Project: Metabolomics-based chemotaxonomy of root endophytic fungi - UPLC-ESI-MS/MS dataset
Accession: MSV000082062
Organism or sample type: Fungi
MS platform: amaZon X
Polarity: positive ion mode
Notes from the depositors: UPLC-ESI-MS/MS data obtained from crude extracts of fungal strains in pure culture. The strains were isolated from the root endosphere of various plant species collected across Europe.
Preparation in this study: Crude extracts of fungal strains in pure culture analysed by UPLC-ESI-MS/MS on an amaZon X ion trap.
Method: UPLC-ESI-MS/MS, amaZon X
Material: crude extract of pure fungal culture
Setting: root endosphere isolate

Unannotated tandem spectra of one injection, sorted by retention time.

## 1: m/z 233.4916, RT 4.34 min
205.051[1000]
214.945[410]
218.767[259]
187.099[212]
164.897[157]
157.116[155]
158.954[133]
189.896[127]
161.174[117]
214.094[117]
174.928[115]
217.147[113]
215.184[94]
176.959[91]
109.115[86]
177.155[68]
119.077[53]
209.958[36]

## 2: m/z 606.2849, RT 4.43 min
561.069[1000]
571.232[970]
587.027[780]
589.453[746]
570.077[696]
559.851[679]
417.241[636]
528.010[585]
470.116[569]
545.177[567]
532.263[554]
590.096[544]
597.398[535]
489.917[534]
330.022[529]
310.091[519]
413.991[519]
588.064[491]
550.928[485]
292.990[478]
511.299[474]
342.116[474]
585.837[460]
503.394[442]
583.303[442]
543.012[439]
544.845[419]
514.760[419]

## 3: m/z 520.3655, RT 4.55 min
503.191[1000]
501.174[202]
505.070[199]
500.178[198]
358.959[189]
502.816[164]
483.135[145]
502.033[137]
504.038[135]
513.116[130]
458.115[121]
301.147[115]
456.007[113]
451.991[107]
465.016[106]
457.032[105]
385.073[102]
510.932[101]
439.116[101]
492.923[100]
482.060[97]
419.130[97]
478.061[90]
269.022[90]
443.209[90]
361.991[88]
441.033[87]
449.994[85]

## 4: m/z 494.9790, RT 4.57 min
476.073[1000]
466.041[626]
334.123[331]
477.075[268]
466.992[235]
479.147[155]
475.146[127]
332.121[114]
459.053[114]
478.058[95]
449.002[95]
468.034[94]
371.982[89]
333.058[73]
447.940[67]
465.078[63]
234.884[61]
358.087[58]
376.112[54]
433.051[52]
441.015[48]
342.951[45]
219.084[44]
334.926[43]
399.994[43]
396.082[42]
457.049[38]
441.522[38]

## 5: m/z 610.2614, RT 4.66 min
592.241[1000]
591.890[389]
590.930[176]
573.960[144]
591.176[135]
593.047[129]
572.895[69]
591.617[63]
597.838[60]
575.020[58]
528.892[53]
555.647[49]
530.023[48]
594.018[46]
547.048[44]
334.062[44]
536.944[43]
577.131[42]
504.124[41]
593.249[39]
335.047[38]
547.966[37]
419.116[36]
520.937[36]
566.812[35]
496.051[35]
548.314[35]
352.968[32]

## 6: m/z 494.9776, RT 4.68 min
466.001[1000]
334.121[854]
467.040[698]
475.113[635]
469.061[433]
477.086[422]
478.056[418]
332.144[343]
476.046[266]
467.912[245]
465.014[220]
454.176[188]
415.056[170]
451.933[152]
463.016[147]
349.270[137]
238.060[135]
481.403[130]
456.312[129]
471.758[129]
471.017[128]
418.968[123]
462.063[121]
436.095[112]
480.865[108]
347.773[98]
480.178[97]
475.456[97]

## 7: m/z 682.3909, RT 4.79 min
665.255[1000]
635.227[510]
643.864[321]
665.957[289]
664.120[275]
625.178[270]
662.988[247]
652.836[246]
455.399[236]
647.916[236]
664.793[233]
210.143[224]
471.244[207]
637.888[203]
640.885[193]
591.988[181]
403.040[180]
613.172[178]
663.691[176]
647.655[172]
573.830[168]
666.284[166]
562.022[161]
199.938[157]
617.959[155]
603.961[151]
480.959[146]
630.931[146]

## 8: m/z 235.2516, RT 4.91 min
191.046[1000]
205.105[165]
217.200[162]
189.086[152]
157.129[116]
176.922[108]
163.084[92]
207.092[69]
193.174[60]
179.116[56]
214.952[56]
203.001[52]
215.959[52]
215.120[50]
177.169[46]
130.834[41]
175.984[41]
165.062[40]
187.105[40]
149.115[39]
137.085[39]
175.100[36]
194.023[35]
121.053[32]
192.241[32]
114.959[30]

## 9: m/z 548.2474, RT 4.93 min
531.228[1000]
503.149[399]
529.121[252]
530.897[249]
532.279[219]
415.271[206]
513.132[198]
530.236[188]
504.302[162]
531.968[162]
488.042[148]
503.385[142]
205.026[139]
503.983[108]
514.082[101]
464.679[95]
478.368[94]
486.126[90]
311.042[88]
467.183[81]
513.765[81]
491.147[79]
318.116[74]
218.789[74]
458.008[71]
292.885[66]
502.075[66]
475.159[64]

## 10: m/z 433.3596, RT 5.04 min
223.117[1000]
251.070[489]
415.118[479]
195.117[378]
224.108[181]
397.174[161]
416.094[99]
196.147[86]
417.149[77]
252.052[62]
322.956[39]
167.089[31]
387.204[30]

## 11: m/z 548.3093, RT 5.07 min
506.027[1000]
448.012[763]
475.965[568]
531.040[542]
529.877[391]
503.203[273]
529.006[167]
502.801[162]
493.080[159]
531.976[152]
473.974[150]
517.007[140]
510.990[135]
488.162[128]
512.060[128]
532.176[124]
520.011[120]
531.238[113]
518.084[111]
503.973[109]
492.874[103]
513.884[98]
530.064[92]
476.101[91]
501.007[90]
343.416[89]
459.207[87]
519.193[83]

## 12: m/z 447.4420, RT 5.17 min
237.098[1000]
209.168[292]
265.096[291]
238.111[156]
429.135[145]
431.115[53]
430.089[48]
352.998[47]
266.102[42]
210.152[40]
411.097[37]
181.175[34]
370.963[33]

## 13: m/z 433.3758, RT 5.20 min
415.180[1000]
417.188[973]
416.078[405]
223.118[380]
414.065[341]
399.056[231]
387.069[208]
398.080[187]
397.111[183]
391.052[168]
377.106[153]
370.015[150]
403.181[147]
368.053[145]
359.904[141]
431.776[129]
282.834[129]
354.953[129]
375.155[125]
308.984[122]
297.057[120]
331.985[119]
306.217[114]
392.022[108]
369.053[104]
386.130[104]
387.991[103]
173.073[101]

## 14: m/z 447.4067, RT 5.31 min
237.092[1000]
209.151[277]
265.069[208]
429.161[189]
238.127[172]
411.082[94]
181.131[76]
430.111[57]
431.138[48]
210.202[39]
428.065[37]
266.071[36]
429.775[34]

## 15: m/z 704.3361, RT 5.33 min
531.051[1000]
529.045[821]
530.040[292]
532.051[260]
513.074[154]
493.090[66]
514.071[55]
533.059[47]
498.948[38]
510.976[37]

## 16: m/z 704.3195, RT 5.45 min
531.019[1000]
529.010[831]
532.049[378]
529.995[286]
685.262[219]
485.002[182]
687.128[174]
686.000[162]
669.021[154]
684.164[151]
684.906[146]
643.047[138]
511.005[130]
396.266[118]
364.233[117]
558.273[116]
533.068[109]
640.091[104]
530.135[101]
667.050[96]
483.920[89]
513.121[86]
514.136[83]
573.999[82]
675.178[82]
676.084[81]
613.240[76]
592.205[72]

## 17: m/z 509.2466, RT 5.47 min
482.038[1000]
483.016[388]
490.126[203]
492.052[139]
479.969[133]
491.177[129]
463.016[119]
449.172[103]
467.077[101]
473.129[88]
475.897[80]
498.990[80]
493.229[78]
475.017[76]
493.045[72]
499.898[70]
490.935[66]
464.045[59]
384.158[56]
465.191[51]
450.082[50]
332.100[50]
501.424[47]
416.084[47]
455.991[47]
489.820[46]
418.161[45]
357.241[45]

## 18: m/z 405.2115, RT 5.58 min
247.138[1000]
387.156[818]
385.162[312]
388.138[291]
249.099[252]
389.118[236]
357.149[167]
248.127[134]
245.118[105]
386.171[102]
263.085[92]
265.150[79]
305.190[65]
359.124[53]
264.076[50]
358.146[46]
199.134[35]
403.155[33]
250.091[31]

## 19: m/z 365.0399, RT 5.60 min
347.149[1000]
329.178[712]
311.187[157]
345.166[141]
330.157[91]
189.137[79]
327.163[56]
187.175[55]
293.202[50]
348.197[49]
207.196[38]
346.211[37]
221.107[32]

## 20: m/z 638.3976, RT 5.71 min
620.016[1000]
620.961[340]
601.981[190]
558.049[151]
559.020[124]
602.997[104]
540.059[96]
523.021[68]
621.965[67]
585.028[56]
503.993[49]
521.969[46]
478.017[40]
211.058[38]
504.991[34]
560.026[32]

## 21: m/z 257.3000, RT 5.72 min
239.027[1000]
229.041[958]
201.076[311]
225.033[221]
215.037[157]
197.996[107]
242.998[93]
211.021[92]
183.027[85]
159.009[69]
242.013[67]
196.947[53]
230.022[53]
187.085[48]

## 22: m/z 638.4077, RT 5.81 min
620.009[1000]
620.976[305]
602.004[240]
558.001[190]
559.036[152]
602.979[140]
540.044[111]
504.059[74]
478.029[61]
521.993[54]
560.041[50]
584.999[47]
478.993[46]
622.039[42]
541.059[38]

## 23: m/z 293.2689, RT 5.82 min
257.066[1000]
275.027[966]
258.105[175]
276.038[109]
239.076[105]
247.059[51]
231.070[38]
229.098[37]

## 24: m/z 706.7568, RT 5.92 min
560.361[1000]
561.322[440]
398.356[336]
399.346[103]
562.360[56]
380.343[42]

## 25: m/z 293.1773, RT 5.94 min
257.044[1000]
275.032[915]
258.016[130]
239.000[99]
276.055[75]
247.050[69]
229.056[53]
231.089[39]

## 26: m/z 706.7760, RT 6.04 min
560.327[1000]
398.324[483]
561.330[405]
399.297[125]
562.362[86]
380.360[61]

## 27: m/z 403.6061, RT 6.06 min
249.117[1000]
357.157[977]
385.152[682]
387.146[511]
358.162[296]
321.173[280]
263.104[245]
359.105[148]
375.196[146]
319.052[134]
386.072[129]
367.151[103]
341.148[99]
245.030[91]
345.022[88]
176.981[76]
373.187[70]
369.088[67]
379.846[59]
358.680[58]
250.148[55]
264.087[54]
183.053[54]
247.115[49]
193.189[49]
386.218[48]
394.866[44]
314.233[44]

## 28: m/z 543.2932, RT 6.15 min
324.964[1000]
325.972[210]
498.981[111]
515.013[50]
525.036[48]
278.964[46]
516.011[39]
497.000[38]
500.038[33]

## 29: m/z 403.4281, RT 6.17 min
263.091[1000]
385.148[776]
367.102[400]
227.127[237]
357.169[191]
386.159[145]
387.149[135]
264.111[115]
245.088[98]
249.125[98]
359.218[73]
228.143[71]
345.338[68]
384.116[65]
368.155[63]
303.121[55]
333.051[50]
367.894[33]

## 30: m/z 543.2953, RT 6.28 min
324.982[1000]
524.981[521]
499.074[191]
526.024[190]
527.089[164]
468.996[146]
325.968[138]
326.913[101]
497.030[94]
515.001[91]
500.033[90]
507.022[88]
481.037[64]
278.953[61]
498.055[53]
524.018[48]
508.023[47]
471.094[42]
524.268[41]
470.061[40]
453.090[38]
251.004[32]
501.110[31]

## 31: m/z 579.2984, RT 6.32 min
533.005[1000]
533.985[347]
471.068[121]
515.029[95]
560.950[92]
487.020[89]
473.097[81]
517.085[66]
445.047[59]
535.000[52]
472.130[39]
488.041[36]

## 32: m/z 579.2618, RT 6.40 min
533.008[1000]
533.999[262]
471.033[125]
560.974[101]
515.020[94]
487.027[77]
517.037[68]
473.009[63]
534.979[57]
516.085[47]
561.991[39]
471.992[36]
489.045[31]

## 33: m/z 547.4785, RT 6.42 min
511.007[1000]
420.041[899]
528.995[430]
422.024[378]
511.992[327]
359.986[232]
421.017[193]
529.979[151]
483.052[126]
530.971[117]
460.057[110]
455.201[92]
487.066[82]
292.917[74]
485.006[72]
232.971[72]
309.049[72]
513.008[71]
361.974[54]
501.018[48]
489.253[48]
462.044[45]
361.014[45]
294.948[40]
528.037[40]
459.052[38]
484.005[37]
299.991[37]

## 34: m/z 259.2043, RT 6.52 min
240.961[1000]
217.005[630]
187.007[376]
202.959[206]
141.022[189]
213.115[186]
150.147[165]
229.116[122]
190.986[46]
187.986[32]

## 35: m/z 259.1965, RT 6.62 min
241.225[1000]
213.165[312]
186.988[265]
201.110[264]
231.147[232]
242.183[225]
179.131[188]
100.085[174]
241.959[170]
197.053[158]
150.147[153]
216.834[150]
193.084[148]
239.022[148]
141.115[115]
202.866[90]
215.115[72]
199.146[72]
243.114[58]
183.052[51]
143.959[49]

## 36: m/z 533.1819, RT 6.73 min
514.989[1000]
497.018[492]
491.065[377]
515.989[364]
449.075[328]
431.102[316]
471.039[245]
514.058[238]
473.087[232]
453.047[231]
489.095[229]
285.001[208]
497.996[150]
487.026[132]
513.191[116]
488.068[116]
516.959[106]
469.042[98]
454.042[94]
472.083[89]
259.078[81]
496.088[57]
490.114[56]
470.073[55]
286.042[51]
498.968[46]
447.119[46]
522.363[44]

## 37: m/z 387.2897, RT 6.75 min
229.110[1000]
247.124[661]
369.171[622]
367.142[179]
230.148[153]
370.174[136]
162.976[117]
341.105[115]
248.107[106]
371.172[59]
368.126[53]
342.168[34]

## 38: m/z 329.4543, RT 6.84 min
311.168[1000]
293.153[535]
312.144[175]
147.139[151]
189.184[139]
273.119[126]
283.153[122]
145.053[121]
187.147[115]
294.168[109]
251.149[108]
247.067[98]
275.142[91]
119.130[90]
269.117[75]
203.074[74]
133.161[72]
237.101[72]
201.173[71]
235.081[68]
287.160[65]
183.058[64]
209.067[60]
265.111[58]
221.084[56]
123.098[55]
255.090[54]
195.103[48]

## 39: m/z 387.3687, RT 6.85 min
229.108[1000]
369.155[293]
247.111[188]
230.097[132]
371.159[75]
163.030[45]
370.059[43]

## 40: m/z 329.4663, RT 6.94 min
311.173[1000]
293.148[507]
312.141[185]
273.123[162]
294.150[126]
187.118[125]
251.138[120]
255.078[112]
147.081[103]
189.149[101]
247.107[92]
237.091[90]
275.162[69]
185.165[63]
119.094[62]
201.055[61]
283.117[61]
265.155[59]
145.075[59]
221.104[56]
253.159[51]
213.043[48]
188.116[47]
269.011[45]
173.134[42]
287.059[38]
227.114[38]
159.076[37]

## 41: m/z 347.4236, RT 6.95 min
329.193[1000]
330.194[245]
311.173[116]

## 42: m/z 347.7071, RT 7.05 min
329.165[1000]
221.097[415]
330.155[199]
331.165[151]
311.180[135]
251.112[126]
203.097[98]
185.108[85]
313.202[57]
233.113[44]
295.159[41]
312.142[35]
189.155[34]

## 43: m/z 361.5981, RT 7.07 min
343.128[1000]
345.171[841]
325.140[830]
327.140[604]
201.081[403]
309.149[305]
326.118[238]
344.193[207]
223.142[190]
219.061[181]
307.108[155]
297.143[152]
279.167[140]
281.206[128]
203.100[124]
185.117[100]
245.127[95]
315.136[94]
187.108[91]
317.199[87]
205.181[85]
183.088[81]
329.160[81]
291.063[78]
217.122[78]
283.144[76]
243.106[74]
199.055[72]

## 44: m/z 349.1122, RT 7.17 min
329.199[1000]
221.088[427]
331.162[189]
251.100[145]
203.073[140]
330.210[116]
313.135[115]
289.115[107]
311.136[93]
185.030[85]
295.145[78]
233.084[65]
293.184[54]
189.192[48]
265.125[42]
205.026[40]
157.080[38]
312.230[38]
123.054[37]
183.089[37]
314.103[36]
199.130[36]
147.094[34]
209.183[33]

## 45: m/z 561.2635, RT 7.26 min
524.986[1000]
515.030[852]
542.997[800]
340.970[369]
497.014[333]
544.005[327]
526.032[262]
516.019[253]
501.017[245]
498.066[141]
499.071[120]
502.050[114]
341.998[89]
517.079[70]
367.026[69]
526.971[60]
203.051[56]
500.033[47]
544.984[42]
339.043[37]
313.001[34]

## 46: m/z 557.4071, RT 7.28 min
306.966[1000]
541.003[273]
308.004[147]
539.984[128]
513.067[119]
538.963[103]
192.996[98]
510.999[96]
539.169[63]
494.991[60]
338.909[42]
478.944[37]

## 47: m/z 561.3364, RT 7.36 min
515.049[1000]
525.010[878]
543.018[854]
497.052[385]
340.997[366]
516.053[366]
544.016[315]
526.006[290]
501.058[253]
517.056[197]
499.045[144]
203.053[130]
498.021[109]
502.011[89]
341.975[82]
312.994[80]
500.072[67]
544.973[56]
526.994[56]
489.083[40]
366.971[31]

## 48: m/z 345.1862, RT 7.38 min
327.134[1000]
309.145[450]
287.135[433]
325.154[205]
328.102[178]
291.112[148]
147.126[133]
249.115[105]
299.140[102]
273.008[90]
269.132[84]
205.082[82]
293.207[74]
281.164[71]
263.139[69]
253.068[66]
283.156[66]
217.091[57]
211.018[55]
239.010[54]
326.129[53]
187.146[53]
185.117[52]
297.231[52]
288.077[45]
203.126[44]
311.127[43]
317.094[43]

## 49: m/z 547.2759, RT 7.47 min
528.994[1000]
511.020[408]
530.000[337]
469.027[324]
485.037[289]
467.043[279]
483.013[264]
271.073[126]
501.018[118]
512.005[118]
469.998[91]
530.984[86]
503.039[80]
468.038[78]
289.047[68]
492.978[66]
484.022[65]
245.026[63]
275.042[63]
502.054[63]
486.025[62]
457.071[59]
259.025[59]
473.028[53]
487.012[53]
203.047[40]
322.984[39]
311.005[38]

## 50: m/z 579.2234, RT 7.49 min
560.994[1000]
543.005[829]
499.033[467]
515.026[322]
544.015[255]
561.981[216]
324.994[186]
525.061[163]
500.023[116]
516.035[102]
563.004[86]
545.043[73]
516.965[64]
560.061[63]
526.035[52]
501.055[49]
497.066[45]
532.949[41]
325.955[30]

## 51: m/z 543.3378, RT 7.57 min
245.009[1000]
299.007[891]
514.988[337]
202.995[318]
525.000[305]
297.009[279]
175.053[199]
515.986[145]
300.013[128]
246.012[100]
526.004[82]
298.026[64]
469.017[57]
337.984[47]
507.061[40]
324.949[38]
497.010[36]
483.020[35]
517.013[34]
485.103[31]
